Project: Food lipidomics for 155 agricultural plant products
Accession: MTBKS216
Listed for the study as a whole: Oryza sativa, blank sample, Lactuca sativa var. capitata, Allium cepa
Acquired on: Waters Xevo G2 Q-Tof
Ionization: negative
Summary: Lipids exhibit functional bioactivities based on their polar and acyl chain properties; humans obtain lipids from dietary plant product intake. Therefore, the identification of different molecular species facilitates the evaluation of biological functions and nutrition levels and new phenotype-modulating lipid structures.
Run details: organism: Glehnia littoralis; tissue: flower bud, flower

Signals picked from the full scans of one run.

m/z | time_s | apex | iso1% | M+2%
672.462 | 532 | 7.9e2 | - | -
696.475 | 532 | 5.8e2 | - | -
760.473 | 532 | 2.7e2 | - | -
146.877 | 532 | 2.0e2 | - | -
195.811 | 532 | 6.7e2 | - | -
123.055 | 532 | 2.8e2 | - | -
158.977 | 533 | 6.2e2 | - | -
121.045 | 533 | 3.6e2 | - | -
765.466 | 533 | 2.1e2 | - | -
674.479 | 533 | 2.0e2 | - | -
159.979 | 533 | 2.0e2 | - | -
199.807 | 533 | 5.0e2 | - | -
231.931 | 533 | 3.9e2 | - | -
432.635 | 533 | 2.2e2 | - | -
180.838 | 533 | 6.3e2 | - | -
130.040 | 533 | 2.3e2 | - | -
162.839 | 533 | 2.0e2 | - | -
693.459 | 534 | 2.2e2 | - | -
1033.883 | 534 | 5.1e2 | - | -
136.053 | 534 | 2.4e2 | - | -
195.809 | 535 | 5.2e2 | - | -
191.017 | 535 | 3.4e2 | - | -
107.027 | 535 | 2.0e2 | - | -
221.845 | 535 | 5.6e2 | - | -
893.740 | 535 | 2.5e2 | - | -
158.976 | 536 | 3.5e2 | - | -
947.769 | 536 | 2.3e2 | - | -
698.479 | 536 | 5.6e2 | - | -
128.035 | 536 | 3.4e2 | - | -
174.957 | 536 | 2.2e2 | - | -
127.052 | 537 | 5.4e2 | - | -
123.059 | 537 | 4.2e2 | - | -
133.043 | 537 | 2.9e2 | - | -
187.943 | 537 | 2.4e2 | - | -
219.845 | 537 | 9.2e2 | - | -
148.049 | 537 | 4.9e2 | - | -
919.747 | 537 | 4.9e2 | - | -
151.048 | 537 | 2.9e2 | - | -
893.739 | 537 | 2.0e2 | - | -
124.049 | 537 | 2.6e2 | - | -
700.489 | 537 | 2.5e2 | - | -
106.040 | 537 | 2.1e2 | - | -
134.039 | 538 | 2.0e2 | - | -
929.787 | 538 | 9.2e2 | - | -
135.057 | 538 | 3.2e2 | - | -
903.757 | 538 | 2.7e2 | - | -
231.936 | 538 | 2.2e2 | - | -
181.068 | 538 | 2.4e2 | - | -
698.489 | 538 | 4.1e2 | - | -
123.054 | 538 | 3.6e2 | - | -
162.842 | 538 | 3.0e2 | - | -
158.979 | 538 | 2.8e2 | - | -
286.754 | 538 | 2.1e2 | - | -
428.636 | 538 | 2.0e2 | - | -
299.204 | 539 | 4.5e2 | - | -
288.754 | 539 | 2.8e2 | - | -
100.930 | 539 | 5.9e2 | - | -
288.759 | 540 | 2.2e2 | - | -
187.940 | 540 | 5.2e2 | - | -
299.194 | 540 | 5.5e2 | - | -
699.487 | 540 | 7.1e2 | - | -
245.944 | 540 | 5.2e2 | - | -
187.934 | 540 | 4.5e2 | - | -
255.820 | 541 | 2.9e2 | - | -
696.480 | 541 | 3.1e2 | - | -
701.520 | 541 | 2.2e2 | - | -
322.713 | 542 | 2.4e2 | - | -
157.936 | 542 | 2.4e2 | - | -
130.040 | 542 | 2.3e2 | - | -
148.051 | 542 | 2.2e2 | - | -
293.175 | 542 | 2.8e2 | - | -
127.050 | 543 | 2.0e2 | - | -
921.751 | 543 | 3.5e2 | - | -
164.838 | 543 | 3.1e2 | - | -
199.807 | 543 | 2.8e2 | - | -
919.746 | 543 | 6.8e2 | - | -
142.885 | 543 | 4.1e2 | - | -
293.180 | 543 | 2.5e2 | - | -
699.495 | 543 | 8.6e2 | 52 | -
109.038 | 543 | 5.0e2 | - | -
136.053 | 544 | 2.8e2 | - | -
257.819 | 544 | 3.4e2 | - | -
201.958 | 545 | 3.1e2 | - | -
245.947 | 545 | 2.4e2 | - | -
197.807 | 546 | 7.0e2 | - | -
116.028 | 546 | 2.5e2 | - | -
922.770 | 546 | 2.2e2 | - | -
672.467 | 546 | 6.2e2 | - | -
191.025 | 546 | 2.8e2 | - | -
123.053 | 547 | 3.0e2 | - | -
133.040 | 547 | 2.2e2 | - | -
922.758 | 547 | 3.0e2 | - | -
150.068 | 547 | 2.3e2 | - | -
157.932 | 548 | 3.2e2 | - | -
137.037 | 548 | 2.9e2 | - | -
176.842 | 548 | 7.1e2 | - | -
299.199 | 548 | 7.1e2 | - | -
197.811 | 548 | 6.3e2 | - | -
187.940 | 548 | 3.5e2 | - | -
919.761 | 548 | 7.1e2 | - | -
195.813 | 548 | 4.3e2 | - | -
199.811 | 548 | 3.9e2 | - | -
127.052 | 548 | 2.9e2 | - | -
106.040 | 549 | 2.3e2 | - | -
124.057 | 549 | 2.2e2 | - | -
174.952 | 549 | 2.2e2 | - | -
142.882 | 549 | 4.7e2 | - | -
293.174 | 549 | 2.9e2 | - | -
191.021 | 549 | 2.7e2 | - | -
146.965 | 549 | 2.1e2 | - | -
919.745 | 549 | 6.3e2 | - | -
164.839 | 550 | 3.2e2 | - | -
219.847 | 550 | 7.9e2 | - | -
959.817 | 550 | 4.6e2 | - | -
698.502 | 550 | 6.2e2 | - | -
947.773 | 550 | 2.9e2 | - | -
134.031 | 550 | 2.2e2 | - | -
693.455 | 551 | 3.0e2 | - | -
997.802 | 551 | 2.0e2 | - | -
975.812 | 551 | 2.1e2 | - | -
319.231 | 551 | 2.0e2 | - | -
288.752 | 552 | 3.8e2 | - | -
255.819 | 552 | 2.6e2 | - | -
160.841 | 552 | 2.6e2 | - | -
802.557 | 552 | 2.5e2 | - | -
946.767 | 552 | 2.4e2 | - | -
299.203 | 552 | 7.0e2 | - | -
976.798 | 553 | 2.1e2 | - | -
673.476 | 553 | 8.0e2 | - | -
696.465 | 554 | 8.6e2 | - | -
136.052 | 554 | 2.6e2 | - | -
106.043 | 554 | 2.2e2 | - | -
782.455 | 554 | 2.3e2 | - | -
734.450 | 554 | 4.0e2 | - | -
138.022 | 554 | 3.2e2 | - | -
107.027 | 554 | 2.4e2 | - | -
221.845 | 555 | 5.4e2 | - | -
322.717 | 555 | 4.1e2 | - | -
148.055 | 555 | 3.1e2 | - | -
162.843 | 555 | 2.4e2 | - | -
975.808 | 555 | 5.4e2 | 49 | -
700.503 | 555 | 4.0e2 | - | -
145.051 | 555 | 2.4e2 | - | -
157.931 | 555 | 2.4e2 | - | -
120.058 | 556 | 3.3e2 | - | -
142.878 | 556 | 2.9e2 | - | -
974.820 | 556 | 8.5e2 | - | -
219.846 | 556 | 9.4e2 | - | -
299.200 | 556 | 8.8e2 | - | -
199.806 | 556 | 6.6e2 | - | -
144.057 | 556 | 2.1e2 | - | -
124.051 | 556 | 3.2e2 | - | -
758.454 | 556 | 2.2e2 | - | -
159.975 | 557 | 3.4e2 | - | -
146.966 | 557 | 3.3e2 | - | -
736.476 | 557 | 2.6e2 | - | -
142.881 | 557 | 7.3e2 | - | -
201.962 | 557 | 2.4e2 | - | -
112.990 | 557 | 2.7e2 | - | -
221.846 | 557 | 8.3e2 | - | -
231.930 | 558 | 3.8e2 | - | -
674.485 | 558 | 3.6e2 | - | -
159.973 | 558 | 5.4e2 | - | -
150.067 | 558 | 2.3e2 | - | -
760.463 | 558 | 3.8e2 | - | -
700.501 | 558 | 3.7e2 | - | -
1061.917 | 559 | 4.3e2 | 84 | -
123.056 | 559 | 3.7e2 | - | -
137.039 | 559 | 2.0e2 | - | -
257.815 | 559 | 3.0e2 | - | -
672.471 | 559 | 7.7e2 | - | -
155.041 | 559 | 2.2e2 | - | -
107.022 | 559 | 2.2e2 | - | -
112.983 | 560 | 2.0e2 | - | -
674.477 | 560 | 3.6e2 | - | -
197.809 | 560 | 8.0e2 | - | -
142.879 | 560 | 7.6e2 | - | -
219.845 | 560 | 7.1e2 | - | -
319.229 | 560 | 4.2e2 | - | -
255.823 | 560 | 3.1e2 | - | -
197.807 | 561 | 8.4e2 | - | -
158.976 | 561 | 8.3e2 | - | -
975.815 | 561 | 5.0e2 | - | -
121.041 | 561 | 2.6e2 | - | -
136.047 | 561 | 3.0e2 | - | -
757.464 | 561 | 2.2e2 | - | -
1061.904 | 561 | 2.1e2 | - | -
756.459 | 561 | 2.7e2 | - | -
320.717 | 562 | 5.0e2 | - | -
257.820 | 562 | 2.8e2 | - | -
123.057 | 562 | 3.5e2 | - | -
674.495 | 562 | 2.0e2 | - | -
734.452 | 562 | 2.3e2 | - | -
159.977 | 562 | 2.1e2 | - | -
101.934 | 563 | 3.0e2 | - | -
130.042 | 563 | 3.8e2 | - | -
696.475 | 563 | 6.7e2 | - | -
700.500 | 563 | 4.5e2 | - | -
759.464 | 564 | 2.2e2 | - | -
157.931 | 564 | 2.4e2 | - | -
669.453 | 565 | 2.9e2 | - | -
733.447 | 565 | 2.0e2 | - | -
255.821 | 565 | 4.6e2 | - | -
322.717 | 565 | 2.7e2 | - | -
201.957 | 565 | 2.5e2 | - | -
187.944 | 566 | 2.3e2 | - | -
159.981 | 566 | 4.8e2 | - | -
491.357 | 566 | 2.2e2 | - | -
221.843 | 566 | 6.3e2 | - | -
758.474 | 566 | 3.8e2 | - | -
255.825 | 566 | 2.6e2 | - | -
195.812 | 566 | 7.8e2 | - | -
145.049 | 566 | 3.6e2 | - | -
146.877 | 566 | 2.4e2 | - | -
698.477 | 567 | 7.2e2 | - | -
789.780 | 567 | 3.7e2 | - | -
758.440 | 567 | 2.6e2 | - | -
736.465 | 567 | 2.5e2 | - | -
734.464 | 567 | 4.8e2 | - | -
257.819 | 567 | 2.6e2 | - | -
300.208 | 567 | 2.1e2 | - | -
672.465 | 568 | 7.8e2 | - | -
139.003 | 568 | 3.6e2 | - | -
293.182 | 568 | 3.1e2 | - | -
101.938 | 568 | 2.3e2 | - | -
107.025 | 568 | 3.7e2 | - | -
187.942 | 568 | 3.2e2 | - | -
255.822 | 569 | 3.9e2 | - | -
700.505 | 569 | 4.5e2 | - | -
257.823 | 570 | 3.0e2 | - | -
231.926 | 570 | 3.0e2 | - | -
324.712 | 570 | 2.7e2 | - | -
122.041 | 571 | 2.3e2 | - | -
144.884 | 571 | 5.6e2 | - | -
322.715 | 571 | 4.2e2 | - | -
221.844 | 571 | 2.6e2 | - | -
135.053 | 572 | 4.0e2 | - | -
136.051 | 572 | 3.0e2 | - | -
144.881 | 572 | 6.7e2 | - | -
320.714 | 572 | 7.8e2 | - | -
672.479 | 572 | 6.8e2 | - | -
199.801 | 572 | 5.2e2 | - | -
157.931 | 573 | 8.0e2 | - | -
109.039 | 573 | 7.6e2 | - | -
219.847 | 573 | 9.2e2 | - | -
758.459 | 573 | 3.0e2 | - | -
197.814 | 573 | 7.7e2 | - | -
199.806 | 573 | 2.7e2 | - | -
110.041 | 573 | 2.1e2 | - | -
134.037 | 573 | 2.0e2 | - | -
734.458 | 574 | 3.6e2 | - | -
669.459 | 574 | 3.3e2 | - | -
142.047 | 574 | 3.2e2 | - | -
673.482 | 574 | 4.8e2 | - | -
146.881 | 574 | 2.5e2 | - | -
700.503 | 574 | 2.9e2 | - | -
121.042 | 574 | 2.0e2 | - | -
698.485 | 575 | 7.5e2 | - | -
142.882 | 575 | 4.3e2 | - | -
221.841 | 575 | 3.3e2 | - | -
729.429 | 575 | 3.3e2 | - | -
696.471 | 575 | 4.8e2 | - | -
124.051 | 575 | 2.7e2 | - | -
221.845 | 575 | 4.5e2 | - | -
146.968 | 576 | 2.9e2 | - | -
693.452 | 576 | 2.1e2 | - | -
159.973 | 576 | 2.1e2 | - | -
134.035 | 576 | 2.0e2 | - | -
195.809 | 577 | 5.2e2 | - | -
122.033 | 577 | 3.8e2 | - | -
734.464 | 577 | 2.9e2 | - | -
485.279 | 577 | 3.4e2 | - | -
760.477 | 577 | 2.4e2 | - | -
672.482 | 578 | 4.9e2 | - | -
756.436 | 578 | 2.7e2 | - | -
106.043 | 578 | 2.0e2 | - | -
673.484 | 578 | 6.0e2 | - | -
320.720 | 578 | 2.6e2 | - | -
110.039 | 578 | 2.0e2 | - | -
261.889 | 578 | 2.6e2 | - | -
700.496 | 579 | 6.7e2 | - | -
322.712 | 579 | 5.9e2 | - | -
299.206 | 579 | 8.5e2 | 23 | -
226.898 | 579 | 2.4e2 | - | -
696.465 | 579 | 6.4e2 | - | -
698.484 | 580 | 6.6e2 | - | -
102.933 | 580 | 4.2e2 | - | -
1089.939 | 580 | 2.5e2 | - | -
139.004 | 580 | 3.0e2 | - | -
146.969 | 580 | 2.2e2 | - | -
698.494 | 581 | 6.3e2 | - | -
758.454 | 581 | 4.1e2 | - | -
159.979 | 581 | 3.9e2 | - | -
693.441 | 581 | 2.4e2 | - | -
672.468 | 581 | 6.6e2 | - | -
204.935 | 581 | 3.0e2 | - | -
318.717 | 581 | 2.3e2 | - | -
144.879 | 582 | 7.0e2 | - | -
199.803 | 582 | 4.7e2 | - | -
756.452 | 582 | 3.0e2 | - | -
320.713 | 582 | 4.2e2 | - | -
219.845 | 583 | 4.8e2 | - | -
148.049 | 583 | 2.3e2 | - | -
146.964 | 583 | 4.7e2 | - | -
142.880 | 583 | 5.4e2 | - | -
101.935 | 583 | 3.6e2 | - | -
109.041 | 583 | 9.0e2 | - | -
182.841 | 583 | 3.9e2 | - | -
123.054 | 583 | 2.9e2 | - | -
485.283 | 583 | 2.6e2 | - | -
674.475 | 584 | 3.2e2 | - | -
672.472 | 584 | 8.4e2 | - | -
734.464 | 584 | 3.1e2 | - | -
195.810 | 584 | 5.5e2 | - | -
146.882 | 584 | 2.0e2 | - | -
320.718 | 584 | 4.6e2 | - | -
243.955 | 584 | 2.1e2 | - | -
324.715 | 584 | 2.0e2 | - | -
134.032 | 584 | 2.0e2 | - | -
142.883 | 585 | 3.7e2 | - | -
121.046 | 585 | 2.8e2 | - | -
696.479 | 585 | 7.5e2 | - | -
673.475 | 585 | 6.8e2 | - | -
144.924 | 585 | 2.6e2 | - | -
146.878 | 585 | 2.1e2 | - | -
158.893 | 585 | 2.8e2 | - | -
201.960 | 585 | 2.2e2 | - | -
180.842 | 586 | 8.6e2 | - | -
142.882 | 586 | 3.8e2 | - | -
136.052 | 586 | 2.4e2 | - | -
693.447 | 586 | 2.0e2 | - | -
221.848 | 586 | 3.0e2 | - | -
134.038 | 586 | 2.3e2 | - | -
698.485 | 587 | 4.9e2 | - | -
134.895 | 587 | 3.6e2 | - | -
221.841 | 587 | 5.1e2 | - | -
199.806 | 587 | 3.5e2 | - | -
255.820 | 587 | 2.5e2 | - | -
195.815 | 588 | 8.3e2 | - | -
144.883 | 588 | 4.3e2 | - | -
101.935 | 588 | 3.3e2 | - | -
698.476 | 589 | 4.1e2 | - | -
157.931 | 589 | 2.8e2 | - | -
673.478 | 589 | 6.9e2 | - | -
139.001 | 589 | 2.6e2 | - | -
699.497 | 589 | 8.5e2 | - | -
199.807 | 589 | 2.6e2 | - | -
758.464 | 589 | 3.7e2 | - | -
696.470 | 590 | 5.8e2 | - | -
159.977 | 590 | 2.7e2 | - | -
182.838 | 590 | 2.1e2 | - | -
195.810 | 590 | 5.3e2 | - | -
124.053 | 590 | 3.4e2 | - | -
760.476 | 590 | 2.2e2 | - | -
322.716 | 591 | 5.2e2 | - | -
142.877 | 591 | 4.6e2 | - | -
300.207 | 591 | 2.7e2 | - | -
144.885 | 591 | 8.0e2 | - | -
121.944 | 591 | 2.9e2 | - | -
320.715 | 591 | 3.8e2 | - | -
221.842 | 592 | 4.6e2 | - | -
123.057 | 592 | 4.8e2 | - | -
672.469 | 593 | 6.3e2 | - | -
195.814 | 593 | 5.0e2 | - | -
734.453 | 593 | 4.2e2 | - | -
146.967 | 593 | 2.8e2 | - | -
257.819 | 593 | 2.6e2 | - | -
697.494 | 593 | 7.9e2 | - | -
698.477 | 593 | 4.4e2 | - | -
758.456 | 594 | 3.8e2 | - | -
701.510 | 594 | 3.7e2 | - | -
157.927 | 594 | 2.6e2 | - | -
698.487 | 595 | 5.1e2 | - | -
195.808 | 595 | 5.8e2 | - | -
219.844 | 595 | 5.7e2 | - | -
187.939 | 595 | 2.5e2 | - | -
485.279 | 595 | 2.4e2 | - | -
159.977 | 596 | 4.6e2 | - | -
134.038 | 596 | 2.5e2 | - | -
672.462 | 596 | 7.6e2 | - | -
696.475 | 597 | 6.2e2 | - | -
146.968 | 597 | 2.0e2 | - | -
673.481 | 597 | 8.5e2 | - | -
148.054 | 597 | 6.1e2 | - | -
817.802 | 597 | 2.8e2 | - | -
784.470 | 597 | 2.2e2 | - | -
319.227 | 598 | 5.8e2 | - | -
106.040 | 598 | 5.0e2 | - | -
257.819 | 598 | 2.4e2 | - | -
698.483 | 598 | 6.2e2 | - | -
185.045 | 598 | 2.0e2 | - | -
109.039 | 598 | 8.1e2 | - | -
197.808 | 598 | 7.5e2 | - | -
219.846 | 598 | 4.8e2 | - | -
182.840 | 598 | 5.6e2 | - | -
700.501 | 599 | 3.5e2 | - | -
485.292 | 599 | 3.1e2 | - | -
344.187 | 599 | 3.0e2 | - | -
148.051 | 599 | 2.7e2 | - | -
199.806 | 599 | 5.0e2 | - | -
